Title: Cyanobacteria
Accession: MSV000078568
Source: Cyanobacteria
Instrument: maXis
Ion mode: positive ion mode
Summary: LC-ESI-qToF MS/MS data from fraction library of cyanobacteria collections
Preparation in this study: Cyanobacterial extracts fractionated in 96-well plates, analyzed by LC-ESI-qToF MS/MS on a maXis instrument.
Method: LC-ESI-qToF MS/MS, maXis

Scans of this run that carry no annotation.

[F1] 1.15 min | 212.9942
208.0801 65
195.0733 57
187.9871 60
176.0071 165
147.0029 155
146.0051 713
145.8823 92
137.9963 97
137.0818 75
137.0020 999
136.0748 59
135.9221 55
135.1182 60
135.0540 122
134.9781 69
116.0063 408
107.0418 55
107.0005 448
101.0040 82
97.9933 145
90.9868 83
89.9782 75

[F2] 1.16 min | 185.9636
185.9644 141
174.9759 105
169.9399 100
167.9401 88
166.9992 124
165.0107 96
156.0205 88
155.9907 81
153.9963 93
152.9301 84
150.9500 134
149.9441 162
148.9926 86
145.9851 263
144.9882 999
143.9896 88
136.9985 105
134.9194 153
127.9881 81
124.9903 91
117.9124 88
115.9844 234
114.9850 494
110.1087 79
106.9753 103
105.9808 326
105.0294 102
100.9300 127

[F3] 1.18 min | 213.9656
194.9927 42
178.0004 42
177.1677 63
177.0104 62
176.0080 187
169.0978 46
148.0038 52
147.0062 181
146.0084 999
145.9712 46
138.9926 55
137.9987 117
137.0580 54
137.0016 757
136.9728 61
121.0229 46
118.1351 52
118.0313 47
117.0022 49
116.9669 47
116.0060 185
115.9841 60
113.9039 45
107.9972 54
106.9999 423
98.9889 64
97.9947 161
90.9834 54

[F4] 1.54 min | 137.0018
130.9931 69
124.9667 57
124.1183 66
123.9930 143
121.9682 71
120.9784 63
118.0139 71
117.9101 62
117.0066 78
116.9096 59
116.0046 693
114.9853 78
109.0108 88
107.9930 86
106.9999 999
105.9430 71
99.9904 88
97.9953 879
96.9631 63
92.9912 111
90.9833 63
81.0967 57

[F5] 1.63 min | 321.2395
319.2258 89
282.0342 42
278.2138 44
277.9517 54
261.1274 45
258.9974 75
244.9840 112
243.2118 57
242.9896 75
241.9903 64
240.9860 222
239.9793 58
235.0537 51
199.0036 50
188.1263 42
182.9825 57
181.9892 38
180.9854 99
167.0313 43
164.9729 64
163.9770 59
162.9737 999
137.1545 43
136.9146 42
133.0809 39
131.0866 46
116.9656 40
109.0794 55

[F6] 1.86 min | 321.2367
321.2354 156
319.1700 97
319.1447 72
295.1881 70
289.1909 75
280.2355 74
279.1971 104
278.2232 65
269.2255 68
259.9933 82
253.8370 84
245.0711 99
244.9824 138
242.9856 104
240.9876 850
219.9719 75
212.0632 79
184.9711 115
183.9487 74
182.9757 77
181.0345 68
180.9837 129
166.9680 147
164.9713 95
163.9715 79
162.9735 999
152.9508 66
147.8937 68

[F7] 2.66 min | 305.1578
305.1562 999
303.2362 85
303.0803 59
295.1983 69
276.0040 61
272.8687 77
263.9066 75
263.1603 63
263.1280 58
263.0635 101
255.1672 71
243.8699 77
243.0595 59
242.9975 69
230.8770 61
225.0152 101
223.9656 77
204.9796 67
196.9538 77
196.1084 119
183.9379 77
180.9836 66
154.9434 58
150.0457 79
148.9944 82
111.9644 107
109.0981 74
97.9965 106

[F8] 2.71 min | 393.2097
393.2088 999
391.1411 54
377.2053 57
365.1970 51
355.0609 54
344.0700 60
332.0795 54
330.9019 54
330.8440 51
315.8474 55
314.9179 64
293.0925 52
289.7801 73
280.0790 52
280.0324 52
256.9984 68
246.9064 60
238.9814 78
226.9058 77
205.1194 52
174.0267 60
171.8859 59
168.1106 72
162.9769 61
149.0212 110
148.9508 50
127.0756 50
105.0049 77

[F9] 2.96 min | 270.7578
270.7603 999
269.0949 81
268.2370 74
268.1833 118
264.1686 103
264.1104 82
262.1514 94
254.2149 76
243.1868 77
234.7395 87
224.0937 74
221.7612 77
220.7498 370
214.9361 86
212.2024 188
202.0980 77
201.0582 113
195.0973 173
194.9314 76
191.9504 76
186.1253 77
174.0189 84
152.9465 79
147.0904 84
140.1068 81
119.0908 114
117.0516 76
95.0521 96

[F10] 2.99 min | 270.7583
270.7584 999
269.2029 87
268.2304 51
262.1427 54
255.2403 57
253.1335 100
251.0670 58
251.0387 53
248.9650 49
244.2554 55
241.2262 55
240.2690 59
232.0881 49
230.9586 59
223.1681 71
221.7525 58
221.2517 51
220.7480 93
213.2355 107
213.2036 65
204.9483 54
194.0707 58
190.0553 55
185.9840 61
166.1193 58
145.1427 72
105.0762 59
100.0401 55

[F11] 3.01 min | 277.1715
277.1696 999
275.1648 115
264.1523 111
263.0021 131
258.1394 85
254.0684 96
245.1395 96
244.0813 85
243.0284 89
230.1125 85
227.9922 87
226.0881 87
221.1510 146
201.1032 104
196.9397 102
190.1239 91
180.9220 102
178.0851 85
176.0038 111
174.1080 85
173.1078 135
159.1154 94
149.0940 113
121.0643 91
119.0864 91
109.1001 94
105.0710 165
104.0546 100

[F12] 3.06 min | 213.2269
213.2268 999
209.0801 11
205.2264 13
203.0809 12
198.2173 16
170.1805 11
163.0544 10
154.1616 11
151.0469 12
149.1622 12
149.1330 14
142.1608 23
137.9995 12
135.0527 30
134.9765 22
128.1419 15
125.9857 17
115.1155 10
114.1325 11
97.0611 11

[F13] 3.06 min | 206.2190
206.2186 999
198.2191 171
184.2086 105
170.1928 62
167.1392 91
163.1294 87
162.9736 115
158.1079 78
156.1746 63
143.9990 77
140.1492 81
135.0811 74
128.1466 81
124.1225 71
121.0140 73
116.9741 76
109.1023 70

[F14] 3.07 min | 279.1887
279.1866 999
277.1713 144
277.1437 121
275.0626 61
269.7548 85
261.1498 62
249.7288 64
242.2257 68
224.1456 76
219.7447 79
219.1315 62
218.1138 65
213.2240 70
202.2083 61
201.0779 59
187.1284 73
186.0845 71
183.1399 74
176.1967 79
158.0954 147
156.0776 62
154.0801 59
148.9338 59
143.0692 68
137.1335 61
130.0609 59
111.1174 79
105.0686 61

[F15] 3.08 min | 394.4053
394.4036 999
392.2526 289
392.2101 311
380.3835 355
378.4020 297
377.2394 615
343.2253 304
335.2021 398
313.9229 355
304.0340 420
258.1292 304
255.1292 297
245.1148 297
240.0471 282
237.1452 289
236.1900 319
227.1848 282
221.2459 282
205.1052 369
205.0824 362
187.1149 340
184.2053 311
171.1067 282
165.1359 326
141.0483 304
111.0776 413
100.1119 297
98.0616 355

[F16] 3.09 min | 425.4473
425.4453 999
423.2581 106
423.2210 67
409.2187 73
398.2306 73
395.4044 94
394.4015 384
381.3893 62
380.3824 299
367.2231 68
343.1036 71
331.4126 62
314.1380 65
309.0164 70
288.9136 70
284.9426 67
283.0611 64
259.0924 67
243.2365 65
227.1758 62
225.0959 62
211.1861 65
210.1405 64
171.0598 79
168.0745 73
149.1014 79
136.9914 71
107.0870 76

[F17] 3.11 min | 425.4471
425.4453 999
423.7612 47
423.2570 56
423.2262 51
417.1100 51
410.2654 56
395.4087 132
394.4031 390
393.7274 52
381.3907 107
380.3871 204
378.2762 47
376.7489 58
369.7017 45
367.1348 43
350.9698 49
332.2169 48
315.1082 54
288.9188 48
239.1041 45
235.9175 47
226.9535 43
206.0721 47
200.8492 52
198.1871 44
149.1352 48
101.0578 49
95.9758 48

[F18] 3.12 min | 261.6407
260.0461 78
259.1312 102
254.2491 73
253.0668 78
235.1204 86
227.0794 80
222.0040 82
221.2382 235
220.2337 999
220.0513 73
213.2267 155
212.2397 69
206.2236 97
196.2058 86
189.0825 75
183.1347 100
182.1714 84
180.9513 78
178.0876 84
162.9691 86
160.9127 93
159.0550 82
154.0601 89
142.1611 87
141.9500 87
131.0818 77
125.0933 69
105.0700 80

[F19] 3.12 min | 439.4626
439.4603 999
437.1342 27
436.7765 29
419.2872 36
400.0469 30
395.4087 113
394.8615 27
394.4023 393
393.7352 27
384.0965 29
383.1883 28
382.3512 27
372.9076 27
336.0437 28
305.0511 38
263.0793 27
245.0272 28
244.1122 35
217.1120 34
214.0731 35
206.8700 29
196.0023 31
192.9357 26
157.0186 36
153.0491 26
135.0832 37
123.0804 40
99.1028 32

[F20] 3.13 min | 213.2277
213.2270 999
198.2230 9
184.2027 7
170.1908 11
168.1749 7
143.1571 6
142.1594 11
137.1067 5
128.1425 22
109.0971 7

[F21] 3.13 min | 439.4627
439.4606 999
437.2578 24
437.1592 27
412.2753 24
396.4053 52
395.4073 196
394.4030 544
383.2195 26
380.0433 21
372.3582 24
344.1619 24
341.2036 25
310.2345 22
282.0471 29
264.2654 20
239.9203 28
232.0970 21
229.1353 22
214.2159 22
212.1963 20
199.0819 21
194.9395 21
180.0931 29
162.0862 20
158.9246 22
156.0799 25
142.1635 27
122.0955 26

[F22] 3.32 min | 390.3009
390.3012 852
375.8523 24
373.1997 29
348.9409 20
324.0304 23
320.0911 22
317.1971 20
313.6615 21
311.1657 22
310.9703 22
296.9890 23
291.1590 37
279.1568 20
263.1817 135
262.1805 999
261.9218 22
244.1691 54
230.9524 21
226.1597 20
200.1503 26
165.1254 22
148.0726 30
145.1018 21
121.0795 26
120.0808 20
116.1039 21
106.0757 24
105.0708 93

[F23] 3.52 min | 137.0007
134.9789 200
125.0101 160
121.0841 55
120.0723 68
120.0309 74
119.9197 71
117.0603 75
116.9684 88
116.0048 421
110.0982 74
109.0005 77
107.0809 94
107.0232 66
107.0000 999
106.8668 81
106.0352 97
103.0361 68
97.9951 389

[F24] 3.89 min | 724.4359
722.3723 85
661.3470 61
649.3697 58
645.3494 69
641.3012 62
632.4971 90
601.7591 69
591.9431 70
590.8251 70
560.3240 61
557.7784 56
556.9280 66
526.6275 70
506.7875 67
453.1637 45
439.1962 126
438.1975 379
437.1938 999
392.9137 56
382.9229 61
361.1455 56
315.1854 74
194.1010 56
167.0718 80
137.0609 72
135.0483 59
123.8321 59

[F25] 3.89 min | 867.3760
798.7171 71
791.7190 73
775.9958 69
749.7612 67
738.9944 69
714.3502 73
674.0330 67
662.3402 69
639.3070 67
553.2006 73
550.0829 73
530.1682 69
523.1624 84
476.1381 95
455.1627 86
454.1703 206
453.2443 94
453.1688 999
437.2072 124
434.2797 71
374.8425 84
330.9082 76
327.0316 75
290.1995 86
285.7888 80
261.1490 73
134.0211 92
46.0161 120

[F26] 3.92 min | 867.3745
828.3057 37
801.8135 27
777.8042 29
775.3530 29
770.8986 32
769.8380 30
731.2839 32
714.9621 29
690.1553 32
517.1848 33
504.9345 32
468.2245 29
457.1804 41
456.1743 51
455.2151 37
455.1681 132
454.3142 27
454.1690 379
453.1660 999
452.7149 35
450.0597 43
438.1945 47
361.0775 30
274.9562 31
239.1192 27
235.1262 34
219.0543 35
157.0533 28

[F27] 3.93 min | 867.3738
826.0507 18
823.7529 17
810.9062 18
753.1819 18
737.1185 18
693.7623 19
683.4536 19
634.0948 18
557.2475 17
525.1581 19
457.1719 17
456.1656 26
455.2274 17
455.1675 145
454.1690 205
453.9480 17
453.2768 17
453.1666 999
438.2037 39
437.1913 58
388.1198 21
329.1837 21
311.2374 17
296.2894 17
239.1654 18
239.0115 17
231.0942 21
226.9442 17

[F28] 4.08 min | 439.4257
439.4244 999
437.1939 367
422.3935 80
409.5034 110
407.7234 83
384.2794 92
381.3760 78
380.3885 255
364.1092 85
362.9329 110
357.2023 83
348.1862 81
312.1931 101
312.1017 129
312.0243 78
304.8906 78
300.9083 78
295.1806 78
293.2111 89
264.1162 100
220.9389 100
214.2214 197
205.0875 98
197.0762 76
196.9924 101
169.0429 76
147.0499 89
121.0334 100

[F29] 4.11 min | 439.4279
439.4239 999
437.1948 157
430.3741 39
419.1831 41
401.7322 41
381.4333 39
381.3900 60
380.3878 199
380.0780 43
361.1233 42
356.7572 41
348.0379 42
343.2725 40
337.1425 40
330.1813 39
315.1787 40
305.9170 43
287.1365 41
281.9534 40
278.2497 39
268.2300 40
265.9339 47
208.9273 50
189.0878 39
169.0638 41
135.1178 40
113.0534 39
108.0921 38

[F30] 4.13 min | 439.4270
439.4260 999
437.1938 274
427.6950 54
381.3936 147
380.3868 158
366.4184 40
363.9351 43
359.1964 41
359.1521 43
345.8475 45
323.2106 48
323.1856 41
318.8640 50
313.0310 55
311.9158 42
296.0672 42
288.9273 45
281.0521 52
257.1099 45
250.9628 41
238.8612 44
237.1327 44
226.1777 54
207.8817 49
205.0792 47
203.0324 44
202.0581 40
165.0488 40

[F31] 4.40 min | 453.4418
453.4399 999
451.2871 47
445.0673 44
442.1291 62
381.4413 45
381.3830 48
380.3874 111
377.1779 54
376.2499 51
376.1660 53
376.0958 52
373.1306 48
360.2278 61
358.8769 55
356.7162 67
349.1975 52
323.2214 51
312.9113 51
297.8815 48
297.0817 49
278.8611 52
243.0873 43
227.0675 49
226.2256 48
188.9430 45
139.0416 58
137.1310 47
129.0912 49

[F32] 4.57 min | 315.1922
315.1905 999
313.2008 135
313.1711 49
297.1776 55
275.0391 50
271.1174 89
257.2054 50
255.1128 53
253.2251 50
253.1152 84
251.1992 60
247.1187 51
240.0744 44
239.0056 45
237.1111 45
235.0998 47
232.0333 44
228.9094 45
224.1535 54
220.9585 44
207.1161 45
182.1123 47
179.1808 46
169.1647 52
167.0335 53
160.0857 68
154.9828 44
131.0931 60

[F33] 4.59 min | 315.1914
315.1907 999
313.2110 139
313.1296 66
297.1743 62
296.8691 52
295.0682 70
294.1187 62
280.3019 59
279.2334 57
279.1270 69
279.0805 52
277.1390 55
266.1873 55
253.1081 58
245.2332 59
241.2044 58
234.9466 52
214.9126 52
213.0727 53
212.0688 58
211.0586 63
205.0849 77
187.1500 48
179.9596 57
136.9749 66
134.9399 49
113.0345 52
109.0294 73

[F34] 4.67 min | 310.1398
310.1399 999
308.1885 56
291.9079 46
275.9741 45
269.2449 48
266.2750 52
261.1624 44
249.2100 48
244.9557 45
238.9320 44
230.0804 48
230.0552 47
209.2037 43
206.0951 42
202.0506 82
198.8911 41
193.0879 41
177.0191 45
174.0030 40
171.1065 41
168.0795 44
165.0948 44
149.0940 40
146.0888 42
121.1015 57
112.0170 44
101.0798 44
101.0058 47

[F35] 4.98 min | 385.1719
381.1848 51
362.9714 46
348.3018 46
343.1768 55
326.1762 52
325.1713 131
319.1128 46
317.1960 58
310.2080 197
309.2030 999
307.1567 49
295.1571 53
291.1872 49
267.2696 60
251.2088 60
247.1063 46
234.2059 52
229.0759 60
225.0866 55
214.0877 46
199.0988 55
195.1003 57
165.1331 46
151.0467 54
149.0909 110
148.0872 53
135.0740 51
125.9518 50

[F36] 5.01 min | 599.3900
561.4134 49
483.1301 47
336.0144 52
333.1932 49
332.1950 54
331.1826 102
331.1403 51
314.1782 193
313.1748 999
312.2043 81
312.1441 50
311.2105 86
310.2077 860
309.2030 788
307.1470 74
298.2111 46
292.1952 79
291.1914 186
246.1467 58
238.1449 57
208.1054 137
207.0980 175
196.8753 53
195.0965 68
152.0854 81
150.0984 51
149.0918 185
148.0871 48

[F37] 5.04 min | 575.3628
575.3600 34
488.4195 11
401.1424 11
343.1768 17
326.1951 13
325.1661 46
313.1742 12
310.2054 23
309.2032 122
308.1495 19
307.1656 34
307.1285 13
294.2757 11
293.1990 12
292.1956 222
291.1941 999
287.1569 11
274.1719 11
273.0132 14
248.2275 12
208.1093 13
207.0995 26
195.0701 13
193.8214 11
177.1276 13
176.8972 12
176.0777 11
149.0938 29

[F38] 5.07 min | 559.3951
559.3928 61
465.2631 63
432.7723 58
430.2589 57
366.9939 70
354.1761 57
325.1743 112
294.1494 57
293.2184 76
293.1945 61
293.0582 63
292.2513 77
292.1957 221
291.1939 999
288.8287 55
284.1399 54
281.1088 54
275.2109 60
271.2143 54
254.2111 57
232.1456 73
194.0487 64
193.9904 58
171.1247 64
155.1091 87
121.1015 60

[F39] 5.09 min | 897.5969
640.3752 110
617.3964 119
615.3578 213
613.3931 134
612.3824 425
611.3878 297
575.3617 150
509.2238 112
480.2750 174
479.2636 684
383.1742 315
381.1536 103
343.1774 324
341.1646 147
331.1873 121
326.1719 198
325.1674 919
315.1576 105
308.1636 317
307.1581 999
247.0835 215
229.0746 645
215.0545 117
212.0661 191
211.0657 713
209.0525 149
181.0852 105
165.0615 119

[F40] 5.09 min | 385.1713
385.1754 69
383.1766 39
365.1584 39
349.1974 34
343.1767 34
326.1746 36
325.1687 41
310.2081 232
310.0207 48
309.8875 39
309.2036 999
307.1571 34
307.1157 46
305.8823 34
253.0478 39
247.1281 36
231.9697 40
230.0671 49
229.0705 38
220.1783 36
215.1810 34
212.0716 50
211.0659 51
208.1313 39
207.0974 597
201.1595 35
199.1071 37
166.0422 36

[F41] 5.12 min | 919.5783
789.9816 229
677.9711 318
637.3530 350
636.3925 271
634.3647 490
633.3659 999
597.3411 271
526.3291 280
501.2563 635
479.2734 280
417.1573 224
405.1564 453
393.2968 327
353.1690 229
347.1677 224
343.1507 238
316.2571 215
313.1745 219
307.1605 290
267.0904 224
247.0842 252
245.0675 215
228.0820 229
217.0327 257
213.0435 243
212.0715 215
211.0596 243
202.9926 224

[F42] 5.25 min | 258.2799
258.2794 999
256.2629 195
240.2566 82
239.2367 80
239.1413 82
235.2397 92
231.0282 80
222.7491 78
220.0987 88
219.1020 78
217.0976 109
216.9305 113
211.9907 109
208.2061 78
204.1400 92
204.0945 100
197.9828 78
188.0251 84
181.0504 84
179.9624 78
179.1064 86
174.9651 84
174.9020 105
166.1716 78
149.1305 96
133.0990 78
123.1137 80
109.1043 82

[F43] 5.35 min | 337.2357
337.2364 999
335.2531 29
335.2213 59
335.1559 31
319.7430 32
308.9780 34
305.0795 34
277.9948 38
275.1643 25
259.1310 39
258.2801 27
256.0488 35
254.9577 30
249.1475 31
248.9967 29
234.1515 49
224.9557 49
220.1226 34
206.1089 31
199.2424 34
194.0850 32
193.1269 37
158.0705 32
140.1422 49
134.0654 42
123.0741 32
110.9392 33

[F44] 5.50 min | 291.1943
291.1935 999
289.2821 57
289.2173 73
289.1792 93
285.1808 55
274.2289 55
273.2138 54
263.1731 64
244.1060 55
235.2029 55
233.1382 60
229.1987 56
220.9231 56
207.0619 54
193.1238 96
179.1116 60
170.9321 61
163.1495 60
162.9767 59
160.1341 71
158.1178 110
150.0358 69
147.1153 64
146.1179 59
139.1120 52
121.1015 55
119.0407 65
100.1118 56

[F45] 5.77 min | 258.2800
258.2799 999
256.2996 115
256.1345 47
241.1644 51
240.2905 50
230.9314 57
226.0858 51
219.8980 45
219.0931 47
215.0994 54
214.9243 47
209.1116 73
207.1764 48
205.8238 73
197.9772 44
189.1621 55
179.9557 57
178.9360 49
173.0985 48
170.0539 49
167.0439 64
165.1588 59
154.9830 51
139.1121 48
119.0929 48
111.0796 50
99.0969 65
95.0840 58

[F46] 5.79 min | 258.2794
258.2788 999
256.2986 245
256.2665 35
256.1216 38
253.2284 42
235.0822 46
218.9576 46
215.1986 36
213.1425 38
202.1431 44
197.0212 32
190.1568 35
189.0005 44
187.9732 44
186.1088 40
181.0050 43
179.1037 36
171.0284 36
163.1470 40
155.0845 41
154.1047 35
147.1153 39
135.1180 36
134.0030 38
132.0748 42
112.8695 32
111.1131 34
109.1022 38

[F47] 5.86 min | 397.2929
397.2912 999
395.7534 76
379.2828 79
362.2433 127
357.1480 82
349.1822 73
338.2248 87
336.6529 90
332.1911 68
323.2164 121
318.6540 70
317.2062 94
310.2061 90
309.1730 79
300.1673 68
299.1680 158
296.1989 70
284.1840 94
283.1891 152
281.1685 79
229.0748 130
211.1306 73
199.0718 68
197.1349 88
185.0918 81
151.0367 79
128.0688 70
98.0347 74

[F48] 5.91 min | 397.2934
397.2926 999
395.2750 66
395.2390 75
379.3412 62
379.2937 74
341.8545 53
336.1896 53
334.7207 53
334.2402 62
329.2527 60
324.2202 54
321.2385 107
321.1636 53
317.2172 61
310.1705 60
296.1895 77
295.1862 664
291.1635 53
263.1622 84
254.1379 58
249.1438 61
248.1302 53
225.1462 72
203.1373 97
169.0801 87
151.1127 77
134.8959 64
97.0687 66

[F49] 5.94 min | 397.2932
397.2890 979
395.2468 85
379.2807 141
376.2737 121
362.0352 123
353.1765 103
351.0927 94
337.2375 101
331.1729 96
323.2354 98
322.2451 121
321.2433 210
319.1943 117
318.2173 99
309.9890 103
296.1860 264
295.1884 999
285.1100 90
283.1826 90
244.0592 92
242.8978 94
211.0931 139
197.0819 94
190.1264 85
164.0862 83
156.9537 98
141.0716 87
98.0378 92

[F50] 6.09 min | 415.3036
415.3022 999
413.2618 55
399.8880 64
399.3111 59
395.2731 54
363.0549 54
355.1918 55
350.8880 65
337.2406 93
336.1826 62
332.2243 61
288.1257 66
283.1378 59
282.9035 66
273.1514 57
270.1895 56
247.0688 83
211.1512 75
203.1091 60
191.1031 90
181.0245 64
179.0637 69
173.1014 55
171.0284 56
162.9768 54
134.9769 57
105.0721 61
103.9917 52

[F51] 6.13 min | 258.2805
258.2784 999
256.2999 723
256.2570 106
240.2700 97
227.2414 47
223.0995 42
221.2041 52
219.9805 43
219.1008 112
218.8867 44
215.0321 50
207.1735 48
200.0940 64
197.9855 45
195.1368 52
189.1646 54
180.9888 41
179.9610 48
179.0849 69
179.0450 50
179.0050 52
178.0743 52
165.1714 61
155.1043 55
125.1022 42
123.1136 48
119.0841 57
104.9986 52
